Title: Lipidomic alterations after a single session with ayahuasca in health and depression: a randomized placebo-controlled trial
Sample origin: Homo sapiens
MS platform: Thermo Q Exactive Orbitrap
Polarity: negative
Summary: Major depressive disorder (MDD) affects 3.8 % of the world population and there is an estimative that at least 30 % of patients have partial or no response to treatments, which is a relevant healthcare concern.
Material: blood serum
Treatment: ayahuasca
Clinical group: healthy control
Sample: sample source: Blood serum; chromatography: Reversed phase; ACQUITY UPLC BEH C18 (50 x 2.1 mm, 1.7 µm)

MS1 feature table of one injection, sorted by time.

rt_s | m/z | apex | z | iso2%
440 | 251.1482 | 6.9e4 | - | -
441 | 140.9128 | 1.3e5 | - | -
441 | 457.9981 | 8.5e4 | - | -
442 | 393.9048 | 1.4e5 | - | -
442 | 218.9633 | 7.1e4 | - | -
444 | 369.3010 | 7.9e4 | - | -
444 | 372.8655 | 7.8e4 | - | -
444 | 171.0199 | 1.2e5 | - | -
444 | 145.0870 | 9.4e4 | - | -
444 | 341.1962 | 7.5e4 | - | -
445 | 331.1762 | 8.6e4 | - | -
445 | 219.9991 | 8.0e4 | - | -
445 | 286.9507 | 7.6e4 | - | -
446 | 415.2340 | 1.1e5 | - | -
446 | 209.0042 | 8.7e4 | - | -
446 | 249.1496 | 7.9e4 | - | -
446 | 229.1080 | 7.7e4 | - | -
447 | 522.2384 | 8.7e4 | - | -
447 | 233.9786 | 8.5e4 | - | -
447 | 188.9717 | 8.3e4 | - | -
447 | 282.9711 | 1.8e5 | - | -
447 | 131.0713 | 1.3e5 | - | -
447 | 216.9889 | 1.1e5 | - | -
447 | 389.1821 | 8.2e4 | - | -
447 | 407.2823 | 7.7e4 | - | -
447 | 280.2364 | 7.3e4 | - | -
448 | 104.3319 | 1.2e5 | - | -
448 | 171.0663 | 1.2e5 | - | -
448 | 255.9605 | 8.3e4 | - | -
449 | 380.0325 | 4.7e5 | 1 | -
449 | 591.2796 | 4.7e5 | 1 | 36
449 | 513.3028 | 3.4e5 | 1 | 34
449 | 417.0940 | 2.1e5 | - | -
449 | 531.2836 | 2.0e5 | - | -
449 | 510.3282 | 1.7e5 | - | -
449 | 445.2573 | 1.5e5 | - | -
449 | 453.2891 | 1.5e5 | - | -
449 | 140.9719 | 1.3e5 | - | -
449 | 301.0107 | 1.2e5 | - | -
449 | 542.3001 | 1.1e5 | - | -
449 | 684.5972 | 8.8e4 | - | -
449 | 213.1134 | 7.9e4 | - | -
450 | 471.2809 | 3.4e5 | - | -
450 | 400.3064 | 1.5e5 | - | -
450 | 417.5435 | 1.5e5 | - | -
450 | 301.1293 | 1.2e5 | - | -
450 | 126.9872 | 1.2e5 | - | -
450 | 259.1188 | 9.3e4 | - | -
450 | 136.8631 | 9.3e4 | - | -
450 | 173.0454 | 9.2e4 | - | -
450 | 497.3148 | 9.1e4 | - | -
450 | 471.2629 | 8.7e4 | - | -
450 | 217.1080 | 8.4e4 | - | -
450 | 452.0725 | 8.2e4 | - | -
450 | 100.9335 | 8.0e4 | - | -
450 | 257.2399 | 7.9e4 | - | -
450 | 327.2541 | 7.5e4 | - | -
450 | 319.0336 | 7.0e4 | - | -
450 | 252.9787 | 1.8e5 | - | -
450 | 194.9280 | 1.0e5 | - | -
450 | 111.0200 | 9.3e4 | - | -
450 | 229.0444 | 8.9e4 | - | -
450 | 149.0606 | 8.8e4 | - | -
450 | 245.1031 | 8.5e4 | - | -
450 | 357.1920 | 8.5e4 | - | -
450 | 473.2772 | 7.6e4 | - | -
451 | 134.8650 | 1.5e5 | - | -
451 | 175.0975 | 9.6e4 | - | -
451 | 259.1551 | 9.3e4 | - | -
452 | 132.8678 | 2.4e5 | - | -
452 | 396.9827 | 9.8e4 | - | -
453 | 236.9531 | 1.0e5 | - | -
453 | 125.9000 | 9.2e4 | - | -
453 | 479.3232 | 8.8e4 | - | -
453 | 142.9098 | 8.4e4 | - | -
453 | 298.2470 | 8.2e4 | - | -
454 | 142.0121 | 7.7e4 | - | -
454 | 389.1819 | 7.0e4 | - | -
455 | 216.9192 | 1.2e5 | - | -
455 | 209.0043 | 9.5e4 | - | -
455 | 146.9706 | 9.4e4 | - | -
455 | 237.9504 | 9.0e4 | - | -
455 | 459.2606 | 7.7e4 | - | -
455 | 290.9058 | 7.6e4 | - | -
456 | 146.9719 | 1.2e5 | - | -
456 | 217.0171 | 1.0e5 | - | -
456 | 372.8654 | 9.6e4 | - | -
456 | 394.9811 | 7.9e4 | - | -
456 | 316.9247 | 7.8e4 | - | -
456 | 341.1961 | 7.1e4 | - | -
456 | 442.9796 | 7.2e4 | - | -
457 | 140.9717 | 1.2e5 | - | -
457 | 146.9597 | 1.1e5 | - | -
457 | 186.1135 | 9.4e4 | - | -
457 | 221.9994 | 8.5e4 | - | -
457 | 406.9361 | 8.4e4 | - | -
457 | 224.0232 | 8.2e4 | - | -
458 | 148.9700 | 2.2e5 | - | -
458 | 215.1652 | 7.6e4 | - | -
458 | 197.9631 | 1.1e5 | - | -
459 | 393.9047 | 1.0e5 | - | -
459 | 249.1497 | 8.6e4 | - | -
459 | 433.2084 | 8.1e4 | - | -
459 | 512.8382 | 8.1e4 | - | -
459 | 314.8733 | 7.1e4 | - | -
460 | 469.8852 | 1.1e5 | - | -
460 | 364.9280 | 1.0e5 | - | -
460 | 217.0885 | 9.9e4 | - | -
461 | 209.9689 | 4.2e5 | - | -
461 | 146.9720 | 1.2e5 | - | -
461 | 289.9087 | 1.1e5 | - | -
461 | 301.1656 | 7.2e4 | - | -
461 | 113.0244 | 7.0e4 | - | -
462 | 188.0353 | 1.2e5 | - | -
462 | 433.9553 | 1.1e5 | - | -
462 | 408.8692 | 7.2e4 | - | -
462 | 285.2073 | 7.2e4 | - | -
462 | 412.8736 | 7.0e4 | - | -
463 | 146.9597 | 1.0e5 | - | -
464 | 217.0170 | 9.0e4 | - | -
464 | 336.8938 | 8.4e4 | - | -
464 | 442.9795 | 6.8e4 | - | -
464 | 341.1959 | 7.1e4 | - | -
465 | 375.8943 | 1.3e5 | - | -
465 | 216.9889 | 9.2e4 | - | -
465 | 490.8730 | 8.1e4 | - | -
465 | 396.8765 | 7.1e4 | - | -
466 | 407.2818 | 9.0e4 | - | -
466 | 569.2222 | 7.5e4 | - | -
467 | 315.9273 | 2.8e5 | - | -
467 | 389.1820 | 7.7e4 | - | -
467 | 116.0798 | 7.3e4 | - | -
467 | 359.2078 | 7.2e4 | - | -
467 | 348.8755 | 1.6e5 | - | -
467 | 140.9733 | 1.0e5 | - | -
467 | 442.8664 | 1.0e5 | - | -
467 | 256.9194 | 9.7e4 | - | -
467 | 117.0557 | 9.5e4 | - | -
467 | 146.9597 | 9.4e4 | - | -
467 | 371.1698 | 7.4e4 | - | -
467 | 317.1969 | 7.4e4 | - | -
467 | 393.1708 | 7.3e4 | - | -
467 | 396.9832 | 7.3e4 | - | -
467 | 149.0094 | 7.0e4 | - | -
468 | 141.0627 | 1.1e5 | - | -
468 | 572.8044 | 1.0e5 | - | -
468 | 275.0262 | 8.9e4 | - | -
468 | 314.9158 | 6.8e4 | - | -
469 | 293.8912 | 2.6e5 | - | -
469 | 131.0349 | 7.8e4 | - | -
469 | 172.1060 | 7.1e4 | - | -
469 | 478.9332 | 8.0e4 | - | -
469 | 209.0042 | 7.5e4 | - | -
469 | 235.1701 | 7.0e4 | - | -
470 | 146.9706 | 8.6e4 | - | -
471 | 435.8607 | 1.1e5 | - | -
471 | 141.0920 | 1.1e5 | - | -
472 | 431.2283 | 1.1e5 | - | -
472 | 146.9599 | 9.5e4 | - | -
472 | 581.3652 | 8.5e4 | - | -
472 | 313.2385 | 8.4e4 | - | -
472 | 442.9798 | 7.0e4 | - | -
472 | 253.1443 | 6.9e4 | - | -
472 | 410.1625 | 1.0e5 | - | -
472 | 352.9488 | 9.6e4 | - | -
472 | 593.2773 | 8.0e4 | - | -
472 | 251.1482 | 7.0e4 | - | -
473 | 298.2468 | 9.4e4 | - | -
473 | 375.1662 | 9.0e4 | - | -
473 | 396.1459 | 8.7e4 | - | -
474 | 580.3622 | 2.4e5 | - | -
474 | 271.2280 | 1.3e5 | - | -
474 | 301.1655 | 9.1e4 | - | -
474 | 411.3481 | 9.1e4 | - | -
474 | 229.0448 | 8.4e4 | - | -
474 | 234.9287 | 7.4e4 | - | -
474 | 325.2386 | 7.4e4 | - | -
474 | 142.0121 | 7.3e4 | - | -
474 | 163.0400 | 6.9e4 | - | -
475 | 283.1915 | 1.3e5 | - | -
475 | 127.0764 | 8.9e4 | - | -
475 | 599.2151 | 8.7e4 | - | -
475 | 356.9764 | 8.2e4 | - | -
475 | 375.2026 | 7.0e4 | - | -
475 | 216.0044 | 1.1e5 | - | -
475 | 512.8381 | 9.4e4 | - | -
475 | 341.1959 | 8.5e4 | - | -
475 | 424.8566 | 8.3e4 | - | -
475 | 154.9440 | 6.9e4 | - | -
476 | 470.2604 | 1.3e5 | - | -
476 | 298.1564 | 1.2e5 | - | -
476 | 215.1653 | 7.9e4 | - | -
477 | 316.9245 | 1.0e5 | - | -
477 | 332.8840 | 9.8e4 | - | -
477 | 549.2586 | 9.6e4 | - | -
477 | 187.1339 | 9.5e4 | - | -
477 | 433.2079 | 9.0e4 | - | -
477 | 459.2612 | 8.1e4 | - | -
477 | 213.1132 | 8.1e4 | - | -
478 | 113.0608 | 1.3e5 | - | -
478 | 171.0662 | 1.2e5 | - | -
478 | 275.0265 | 1.0e5 | - | -
478 | 255.1241 | 1.0e5 | - | -
478 | 405.2132 | 8.5e4 | - | -
479 | 567.2244 | 2.6e5 | - | -
479 | 264.9462 | 9.1e4 | - | -
479 | 597.2561 | 9.0e4 | - | -
480 | 155.1077 | 1.1e5 | - | -
480 | 231.0873 | 7.3e4 | - | -
480 | 331.1762 | 7.2e4 | - | -
481 | 141.0615 | 1.2e5 | - | -
481 | 569.2230 | 1.2e5 | - | -
481 | 149.0607 | 1.1e5 | - | -
481 | 129.0194 | 9.7e4 | - | -
481 | 333.1555 | 8.9e4 | - | -
481 | 387.2028 | 8.8e4 | - | -
481 | 315.1810 | 1.0e5 | - | -
481 | 341.2698 | 9.9e4 | - | -
481 | 225.1133 | 9.6e4 | - | -
481 | 415.1976 | 7.4e4 | - | -
482 | 465.2531 | 1.3e5 | - | -
482 | 186.1135 | 1.3e5 | - | -
482 | 413.2200 | 9.8e4 | - | -
482 | 165.0407 | 9.7e4 | - | -
482 | 354.0140 | 7.8e4 | - | -
484 | 548.2576 | 2.9e5 | - | -
484 | 141.0092 | 1.0e5 | - | -
484 | 155.0050 | 8.6e4 | - | -
484 | 624.2359 | 1.8e5 | - | -
484 | 100.9336 | 1.1e5 | - | -
484 | 389.2181 | 1.0e5 | - | -
484 | 397.3316 | 9.0e4 | - | -
484 | 172.9618 | 8.3e4 | - | -
484 | 532.2866 | 7.2e4 | - | -
484 | 305.1607 | 7.1e4 | - | -
485 | 465.0445 | 2.3e5 | - | -
485 | 440.2505 | 1.1e5 | - | -
485 | 229.0445 | 1.0e5 | - | -
485 | 365.0318 | 1.0e5 | - | -
485 | 223.0281 | 7.6e4 | - | -
486 | 137.0275 | 3.8e5 | - | -
486 | 112.0016 | 1.7e5 | - | -
486 | 259.1188 | 1.2e5 | - | -
486 | 598.2191 | 1.1e5 | - | -
486 | 377.0034 | 9.8e4 | - | -
486 | 359.2078 | 9.3e4 | - | -
487 | 549.2588 | 1.3e5 | - | -
487 | 298.1565 | 1.3e5 | - | -
487 | 452.0729 | 1.1e5 | - | -
487 | 681.5779 | 1.1e5 | - | -
487 | 249.1497 | 9.9e4 | - | -
487 | 140.9128 | 9.9e4 | - | -
487 | 329.2331 | 8.3e4 | - | -
487 | 228.2050 | 2.8e5 | - | -
487 | 842.5909 | 2.5e5 | - | -
487 | 807.5042 | 1.9e5 | - | -
487 | 304.9642 | 1.4e5 | - | -
487 | 116.0798 | 1.2e5 | - | -
487 | 685.6000 | 1.2e5 | - | -
487 | 445.2429 | 1.1e5 | - | -
487 | 188.0354 | 9.0e4 | - | -
487 | 224.9930 | 8.9e4 | - | -
487 | 163.0400 | 8.6e4 | - | -
487 | 269.1395 | 8.3e4 | - | -
488 | 217.0134 | 2.2e5 | - | -
488 | 465.5803 | 2.0e5 | - | -
488 | 660.5535 | 2.0e5 | - | -
488 | 371.8682 | 1.4e5 | - | -
488 | 183.0330 | 1.3e5 | - | -
488 | 345.1554 | 1.1e5 | - | -
488 | 287.0445 | 9.8e4 | - | -
489 | 387.3297 | 1.2e5 | - | -
489 | 209.0042 | 1.1e5 | - | -
489 | 155.1075 | 9.4e4 | - | -
489 | 499.2702 | 7.0e4 | - | -
489 | 141.0111 | 3.0e5 | - | -
489 | 379.2520 | 2.4e5 | - | -
489 | 182.9885 | 1.3e5 | - | -
489 | 565.2670 | 1.2e5 | - | -
489 | 127.0764 | 1.0e5 | - | -
489 | 134.8651 | 7.6e4 | - | -
490 | 337.3110 | 1.1e5 | - | -
490 | 168.0302 | 1.0e5 | - | -
491 | 778.5869 | 2.2e5 | - | -
491 | 415.2329 | 1.6e5 | - | -
491 | 327.2540 | 1.5e5 | - | -
491 | 856.5646 | 1.2e5 | - | -
491 | 382.0126 | 1.0e5 | - | -
492 | 137.0274 | 3.7e5 | - | -
492 | 336.9099 | 2.0e5 | - | -
492 | 116.9285 | 1.1e5 | - | -
492 | 157.0059 | 7.1e4 | - | -
492 | 285.2072 | 1.2e5 | - | -
492 | 341.1962 | 9.6e4 | - | -
493 | 217.1081 | 1.3e5 | - | -
493 | 187.1339 | 1.3e5 | - | -
493 | 243.1601 | 1.3e5 | - | -
493 | 495.3177 | 9.7e4 | - | -
493 | 283.1552 | 8.9e4 | - | -
493 | 345.2284 | 7.2e4 | - | -
494 | 492.2467 | 3.3e5 | - | -
494 | 280.2363 | 1.6e5 | - | -
494 | 173.0818 | 1.4e5 | - | -
494 | 474.8525 | 1.4e5 | - | -
494 | 459.2608 | 1.4e5 | - | -
494 | 301.1656 | 1.3e5 | - | -
494 | 331.1765 | 1.3e5 | - | -
494 | 415.1976 | 1.2e5 | - | -
494 | 100.9335 | 1.0e5 | - | -
494 | 403.1967 | 1.0e5 | - | -
494 | 129.0193 | 7.0e4 | - | -
495 | 762.5848 | 2.8e5 | - | -
495 | 267.2331 | 2.1e5 | - | -
495 | 387.2029 | 1.6e5 | - | -
495 | 548.3140 | 1.6e5 | - | -
495 | 466.0381 | 1.1e5 | - | -
495 | 641.2619 | 1.0e5 | - | -
495 | 394.9811 | 1.0e5 | - | -
495 | 452.0751 | 8.3e4 | - | -
495 | 621.2630 | 1.7e5 | - | -
495 | 274.9619 | 1.4e5 | - | -
495 | 229.1081 | 1.3e5 | - | -
495 | 300.2627 | 1.3e5 | - | -
495 | 417.2506 | 9.2e4 | - | -
496 | 465.5833 | 2.2e5 | - | -
496 | 291.0077 | 1.2e5 | - | -
496 | 131.0712 | 9.9e4 | - | -
496 | 158.9888 | 8.6e4 | - | -
497 | 465.0399 | 3.5e5 | - | -
497 | 217.0136 | 2.7e5 | - | -
497 | 597.2177 | 2.4e5 | - | -
497 | 690.3376 | 1.9e5 | - | -
497 | 299.1498 | 1.5e5 | - | -
497 | 273.1344 | 1.5e5 | - | -
497 | 449.0990 | 1.4e5 | - | -
497 | 625.2868 | 1.2e5 | - | -
497 | 375.2027 | 9.7e4 | - | -
498 | 113.0608 | 1.3e5 | - | -
498 | 178.0954 | 1.3e5 | - | -
498 | 453.3944 | 1.2e5 | - | -
498 | 248.0801 | 2.0e5 | - | -
498 | 351.2205 | 1.8e5 | - | -
498 | 257.2395 | 1.7e5 | - | -
498 | 731.4770 | 1.7e5 | - | -
498 | 633.4937 | 1.1e5 | - | -
499 | 845.6112 | 4.5e5 | - | -
499 | 509.3584 | 1.7e5 | - | -
499 | 333.1552 | 1.3e5 | - | -
499 | 245.1030 | 1.2e5 | - | -
499 | 718.4650 | 1.0e5 | - | -
499 | 271.1916 | 1.0e5 | - | -
500 | 509.3515 | 1.7e5 | - | -
500 | 599.2154 | 1.5e5 | - | -
500 | 588.3071 | 1.3e5 | - | -
500 | 681.5789 | 1.1e5 | - | -
500 | 448.2915 | 1.1e5 | - | -
500 | 381.3375 | 2.3e5 | - | -
500 | 438.2776 | 1.9e5 | - | -
500 | 776.6163 | 1.2e5 | - | -
500 | 517.2795 | 1.1e5 | - | -
500 | 149.0608 | 1.0e5 | - | -
500 | 283.1550 | 9.1e4 | - | -
500 | 693.3016 | 9.1e4 | - | -
501 | 137.0275 | 4.6e5 | - | -
501 | 270.2523 | 2.0e5 | - | -
501 | 330.8927 | 2.0e5 | - | -
501 | 168.0196 | 1.6e5 | - | -
501 | 429.2119 | 1.5e5 | - | -
501 | 319.0337 | 1.3e5 | - | -
501 | 503.2858 | 1.3e5 | - | -
501 | 312.8991 | 1.2e5 | - | -
502 | 466.2651 | 1.8e5 | - | -
502 | 159.1025 | 1.8e5 | - | -
502 | 201.0768 | 1.6e5 | - | -
502 | 366.2695 | 1.6e5 | - | -
502 | 663.5296 | 1.5e5 | - | -
502 | 125.0431 | 1.4e5 | - | -
502 | 387.3295 | 1.4e5 | - | -
502 | 257.1031 | 1.3e5 | - | -
502 | 241.1808 | 1.3e5 | - | -
502 | 327.2539 | 1.2e5 | - | -
503 | 242.2207 | 2.9e5 | - | -
503 | 141.0123 | 2.6e5 | - | -
503 | 253.2173 | 2.4e5 | - | -
503 | 565.2674 | 1.9e5 | - | -
503 | 565.3791 | 1.5e5 | - | -
503 | 717.4617 | 1.4e5 | - | -
503 | 203.9826 | 1.1e5 | - | -
503 | 301.0778 | 1.1e5 | - | -
503 | 217.0136 | 2.8e5 | - | -
503 | 285.0263 | 2.0e5 | - | -
503 | 855.5919 | 1.8e5 | - | -
503 | 688.3645 | 1.7e5 | - | -
503 | 271.1189 | 1.7e5 | - | -
503 | 375.1664 | 1.5e5 | - | -
503 | 519.3500 | 1.1e5 | - | -
504 | 537.4875 | 2.1e5 | - | -
504 | 173.1182 | 1.5e5 | - | -
504 | 525.3312 | 1.5e5 | - | -
504 | 148.9702 | 1.5e5 | - | -
